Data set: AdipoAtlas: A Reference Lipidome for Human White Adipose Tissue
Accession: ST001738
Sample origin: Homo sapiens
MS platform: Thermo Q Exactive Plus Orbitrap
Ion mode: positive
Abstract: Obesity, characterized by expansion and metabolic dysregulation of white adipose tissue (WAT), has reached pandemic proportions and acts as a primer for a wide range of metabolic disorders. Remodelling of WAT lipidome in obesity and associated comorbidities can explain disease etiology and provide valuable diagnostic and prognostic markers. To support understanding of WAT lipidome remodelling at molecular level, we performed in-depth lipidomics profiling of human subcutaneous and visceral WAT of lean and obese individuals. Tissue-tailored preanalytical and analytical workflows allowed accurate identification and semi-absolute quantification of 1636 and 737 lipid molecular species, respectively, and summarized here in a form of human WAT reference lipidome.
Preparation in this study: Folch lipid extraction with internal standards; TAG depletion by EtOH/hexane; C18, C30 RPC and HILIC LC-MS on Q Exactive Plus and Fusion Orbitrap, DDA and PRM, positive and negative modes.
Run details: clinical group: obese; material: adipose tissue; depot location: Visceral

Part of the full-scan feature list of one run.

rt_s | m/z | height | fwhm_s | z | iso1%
604 | 214.085 | 5.6e5 | 4 | - | -
605 | 151.098 | 2.1e6 | 4 | - | -
605 | 165.114 | 1.3e6 | 11 | - | -
605 | 202.109 | 1.1e6 | 4 | - | -
606 | 672.409 | 1.2e6 | 2 | 2 | 66
606 | 175.985 | 6.8e5 | 3 | - | -
607 | 157.975 | 2.3e6 | 3 | - | -
607 | 151.098 | 2.0e6 | 3 | - | -
607 | 165.051 | 2.0e6 | 3 | 1 | 14
607 | 211.013 | 1.1e6 | 3 | - | -
607 | 694.422 | 1.1e6 | 2 | 2 | 67
607 | 199.999 | 9.7e5 | 3 | 1 | 8
607 | 159.970 | 8.4e5 | 3 | - | -
607 | 158.013 | 8.2e5 | 3 | - | -
607 | 578.339 | 7.9e5 | 2 | 1 | 28
607 | 199.039 | 7.6e5 | 3 | - | -
607 | 235.173 | 6.6e5 | 2 | 1 | 15
607 | 158.973 | 5.6e5 | 3 | - | -
609 | 694.422 | 5.5e5 | 2 | - | -
610 | 165.077 | 3.2e6 | 3 | 1 | 7
610 | 152.082 | 1.5e6 | 4 | 1 | 8
610 | 167.093 | 1.4e6 | 5 | - | -
610 | 223.064 | 1.1e6 | 3 | 1 | 5
610 | 200.093 | 7.8e5 | 4 | 1 | 12
610 | 160.074 | 6.5e5 | 3 | - | -
610 | 189.114 | 6.0e5 | 2 | - | -
610 | 161.082 | 3.1e6 | 3 | 1 | 9
610 | 179.093 | 2.5e6 | 3 | 1 | 9
610 | 202.109 | 1.1e6 | 3 | - | -
610 | 177.114 | 9.4e5 | 5 | 1 | 11
610 | 177.077 | 8.5e5 | 3 | - | -
610 | 156.077 | 7.6e5 | 3 | - | -
610 | 188.093 | 6.2e5 | 3 | 1 | 12
610 | 215.089 | 6.2e5 | 12 | - | -
610 | 153.077 | 5.5e5 | 3 | - | -
610 | 170.027 | 5.0e5 | 5 | - | -
611 | 157.975 | 2.1e6 | 2 | - | -
611 | 165.051 | 1.5e6 | 2 | - | -
615 | 157.975 | 2.7e6 | 2 | 1 | 5
615 | 158.013 | 1.0e6 | 4 | - | -
615 | 175.985 | 8.1e5 | 3 | - | -
615 | 158.973 | 6.7e5 | 4 | - | -
615 | 151.098 | 2.2e6 | 9 | - | -
615 | 165.051 | 2.0e6 | 4 | 1 | 7
615 | 211.013 | 1.2e6 | 4 | - | -
615 | 199.999 | 1.0e6 | 4 | - | -
615 | 694.422 | 8.9e5 | 4 | 2 | 73
615 | 650.396 | 7.8e5 | 4 | - | -
615 | 716.435 | 6.5e5 | 3 | - | -
615 | 169.109 | 6.3e5 | 4 | - | -
615 | 672.409 | 5.5e5 | 7 | 2 | 64
615 | 222.005 | 4.9e5 | 4 | - | -
617 | 170.027 | 4.9e5 | 8 | - | -
617 | 179.093 | 2.6e6 | 3 | - | -
617 | 175.098 | 1.3e6 | 3 | - | -
617 | 167.093 | 1.2e6 | 5 | - | -
617 | 223.064 | 9.0e5 | 2 | - | -
617 | 160.074 | 6.2e5 | 3 | - | -
618 | 211.013 | 1.2e6 | 3 | - | -
618 | 159.970 | 1.0e6 | 3 | - | -
618 | 175.985 | 7.7e5 | 3 | - | -
618 | 158.973 | 6.0e5 | 4 | - | -
619 | 151.098 | 2.8e6 | 4 | - | -
619 | 165.114 | 1.5e6 | 5 | - | -
619 | 694.422 | 9.1e5 | 4 | - | -
619 | 167.129 | 8.4e5 | 4 | - | -
619 | 716.435 | 7.5e5 | 3 | 2 | 55
619 | 650.396 | 6.9e5 | 4 | - | -
619 | 155.129 | 5.8e5 | 4 | - | -
621 | 165.077 | 2.9e6 | 3 | - | -
621 | 161.082 | 2.6e6 | 3 | - | -
621 | 152.082 | 1.4e6 | 4 | - | -
621 | 175.098 | 1.2e6 | 3 | - | -
621 | 223.064 | 7.5e5 | 3 | - | -
621 | 164.101 | 7.3e5 | 3 | - | -
621 | 160.074 | 6.3e5 | 3 | 1 | 8
621 | 200.093 | 6.2e5 | 3 | - | -
622 | 157.975 | 2.7e6 | 4 | - | -
622 | 165.051 | 2.1e6 | 3 | 1 | 7
622 | 211.013 | 1.3e6 | 3 | - | -
622 | 694.422 | 1.1e6 | 2 | 2 | 71
622 | 159.970 | 1.1e6 | 7 | - | -
622 | 199.999 | 1.0e6 | 3 | - | -
622 | 158.013 | 9.9e5 | 4 | 1 | 5
622 | 175.985 | 7.9e5 | 7 | - | -
622 | 650.396 | 6.3e5 | 2 | 2 | 71
622 | 158.973 | 6.0e5 | 7 | - | -
622 | 194.140 | 5.5e5 | 3 | - | -
625 | 214.084 | 5.0e5 | 12 | - | -
626 | 175.098 | 1.5e6 | 2 | - | -
627 | 153.114 | 2.5e6 | 5 | - | -
627 | 167.129 | 9.3e5 | 4 | - | -
627 | 694.422 | 9.2e5 | 4 | 2 | 65
627 | 169.109 | 6.6e5 | 4 | 1 | 10
627 | 155.129 | 5.8e5 | 4 | 1 | 10
627 | 650.396 | 5.3e5 | 4 | - | -
628 | 165.077 | 2.9e6 | 6 | - | -
628 | 202.109 | 9.3e5 | 5 | 1 | 15
628 | 152.082 | 1.4e6 | 7 | - | -
628 | 189.114 | 5.1e5 | 7 | - | -
